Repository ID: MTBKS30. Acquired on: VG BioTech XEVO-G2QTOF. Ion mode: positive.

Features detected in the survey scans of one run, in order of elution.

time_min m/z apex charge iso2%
12.50 536.164 4.3e2 1 -
12.50 558.121 1.5e2 - -
12.50 289.126 1.4e2 - -
12.51 527.222 2.4e2 - -
12.51 338.337 1.2e2 - -
12.51 565.158 3.2e2 - -
12.51 184.986 2.2e2 - -
12.51 523.211 1.3e2 - -
12.54 353.212 2.0e2 - -
12.54 189.962 1.9e2 - -
12.54 526.204 1.4e2 - -
12.55 367.188 3.6e2 - -
12.55 365.170 2.9e2 - -
12.56 541.229 1.6e2 - -
12.56 541.205 1.3e2 - -
12.57 353.206 2.1e2 - -
12.57 351.189 2.5e2 - -
12.57 235.183 1.5e2 - -
12.57 103.956 1.4e2 - -
12.57 142.098 1.4e2 - -
12.58 153.138 5.8e2 - -
12.58 146.980 5.3e2 - -
12.58 130.159 4.6e2 - -
12.58 100.077 1.2e2 - -
12.59 413.161 1.3e2 - -
12.60 202.180 4.6e2 - -
12.60 289.142 4.4e2 - -
12.60 565.147 3.7e2 - -
12.60 383.181 2.0e2 - -
12.60 200.163 2.4e2 - -
12.60 279.091 1.2e2 - -
12.61 225.168 4.2e2 - -
12.61 236.144 2.3e2 - -
12.61 363.153 1.7e2 - -
12.61 198.148 1.3e2 - -
12.61 465.332 1.3e2 - -
12.62 254.155 3.7e2 - -
12.62 527.234 3.1e2 - -
12.62 353.211 2.2e2 - -
12.63 226.179 1.7e2 - -
12.63 381.174 1.6e2 - -
12.63 275.122 1.5e2 - -
12.63 136.022 1.4e2 - -
12.63 103.131 1.3e2 - -
12.64 225.173 2.0e2 - -
12.64 413.170 1.2e2 - -
12.64 234.960 2.9e2 - -
12.64 337.209 1.5e2 - -
12.64 235.178 1.3e2 - -
12.64 234.969 1.3e2 - -
12.65 112.087 6.3e2 - -
12.65 234.964 3.3e2 - -
12.65 365.176 2.3e2 - -
12.65 152.106 1.7e2 - -
12.65 353.200 1.5e2 - -
12.65 226.177 1.5e2 - -
12.65 200.161 1.4e2 - -
12.65 347.181 1.4e2 - -
12.65 125.080 1.2e2 - -
12.68 182.989 3.7e2 - -
12.68 111.020 3.3e2 - -
12.68 153.142 2.2e2 - -
12.68 507.223 2.0e2 - -
12.70 70.064 2.2e2 - -
12.71 565.147 2.1e2 - -
12.71 100.077 1.6e2 - -
12.71 189.962 1.5e2 - -
12.72 526.231 5.3e2 1 -
12.72 365.170 2.4e2 - -
12.72 146.983 2.3e2 - -
12.72 335.208 2.1e2 - -
12.72 379.147 1.3e2 - -
12.73 158.115 2.3e2 - -
12.74 124.086 7.7e2 - -
12.74 289.144 3.8e2 - -
12.74 353.207 2.5e2 - -
12.74 102.090 1.3e2 - -
12.74 231.095 1.3e2 - -
12.74 335.198 4.3e2 - -
12.74 236.961 3.4e2 - -
12.74 170.091 2.0e2 - -
12.74 381.168 1.4e2 - -
12.75 233.082 1.9e2 - -
12.76 507.212 2.3e2 - -
12.77 142.088 3.1e2 - -
12.77 121.063 2.2e2 - -
12.79 148.061 7.0e2 - -
12.79 145.954 5.1e2 - -
12.79 181.984 3.0e2 - -
12.79 221.990 2.5e2 - -
12.79 648.206 2.1e2 - -
12.79 179.989 2.0e2 - -
12.83 114.016 4.1e2 - -
12.83 154.966 3.4e2 - -
12.83 117.959 2.9e2 - -
12.83 102.034 2.8e2 - -
12.84 131.534 6.5e2 - -
12.84 115.964 4.6e2 - -
12.84 169.087 2.8e2 - -
12.84 284.910 2.5e2 - -
12.84 125.984 1.9e2 - -
12.84 153.961 1.7e2 - -
12.84 130.962 1.7e2 - -
12.84 258.908 1.6e2 - -
12.85 125.963 1.5e2 - -
12.85 149.985 3.9e2 - -
12.85 169.081 2.3e2 - -
12.85 187.986 2.0e2 - -
12.85 130.005 2.0e2 - -
12.85 183.959 1.5e2 - -
12.86 137.962 2.6e2 - -
12.86 140.952 2.3e2 - -
12.86 113.962 2.2e2 - -
12.86 282.918 1.5e2 - -
12.86 302.909 1.5e2 - -
12.87 167.977 2.1e2 - -
12.87 335.070 1.8e2 - -
12.87 186.958 1.6e2 - -
12.87 102.032 1.6e2 - -
12.88 126.971 7.4e2 - -
12.88 165.982 6.0e2 - -
12.88 182.987 5.3e2 - -
12.88 149.990 3.9e2 - -
12.88 89.506 3.6e2 - -
12.88 109.022 1.9e2 - -
12.88 313.908 1.7e2 - -
12.88 89.007 1.5e2 - -
12.88 111.982 1.3e2 - -
12.88 128.950 3.7e2 - -
12.88 130.969 2.2e2 - -
12.89 167.998 7.7e2 1 -
12.89 140.950 2.1e2 - -
12.89 124.957 1.5e2 - -
12.89 174.954 5.8e2 - -
12.89 169.973 4.7e2 - -
12.89 176.953 4.0e2 - -
12.89 242.981 2.6e2 - -
12.90 258.913 3.0e2 - -
12.90 158.002 2.5e2 - -
12.90 195.995 5.7e2 - -
12.90 186.976 1.4e2 - -
12.90 125.966 1.3e2 - -
12.90 98.986 1.2e2 - -
12.91 165.987 2.6e2 - -
12.91 144.980 2.4e2 - -
12.91 256.915 5.5e2 1 -
12.91 354.834 2.7e2 - -
12.91 201.976 1.9e2 - -
12.91 138.974 1.2e2 - -
12.91 160.981 2.8e2 - -
12.92 353.837 2.9e2 - -
12.92 284.909 2.4e2 - -
12.92 188.958 2.2e2 - -
12.92 255.915 2.1e2 - -
12.92 258.894 1.5e2 - -
12.92 286.910 1.5e2 - -
12.92 161.983 1.3e2 - -
12.92 253.906 2.2e2 - -
12.92 258.880 1.6e2 - -
12.92 199.972 1.2e2 - -
12.93 254.916 7.3e2 - -
12.93 128.952 3.2e2 - -
12.93 213.887 2.4e2 - -
12.93 166.984 1.7e2 - -
12.93 341.811 2.4e2 - -
12.94 283.908 2.7e2 - -
12.94 146.982 1.4e2 - -
12.94 127.973 1.3e2 - -
12.94 144.984 2.6e2 - -
12.94 283.913 2.3e2 - -
12.94 274.855 2.2e2 - -
12.97 115.964 1.8e2 - -
12.97 158.989 1.5e2 - -
12.97 140.991 1.4e2 - -
12.97 90.005 1.3e2 - -
12.98 140.997 2.4e2 - -
12.98 186.984 2.3e2 - -
12.98 234.960 1.4e2 - -
12.99 110.521 5.7e2 - -
12.99 183.988 3.5e2 - -
12.99 157.999 2.3e2 - -
12.99 137.985 1.9e2 - -
12.99 130.009 1.4e2 - -
13.00 109.024 3.0e2 - -
13.00 168.002 2.2e2 - -
13.00 181.975 1.7e2 - -
13.00 138.477 1.4e2 - -
13.01 186.980 3.1e2 - -
13.01 258.887 1.6e2 - -
13.01 113.014 1.4e2 - -
13.01 111.967 1.4e2 - -
13.03 169.962 2.7e2 - -
13.03 141.980 1.3e2 - -
13.04 111.969 2.0e2 - -
13.04 158.004 1.8e2 - -
13.04 200.992 1.3e2 - -
13.05 169.977 7.3e2 - -
13.06 111.984 2.3e2 - -
13.06 137.964 1.4e2 - -
13.07 241.888 3.1e2 - -
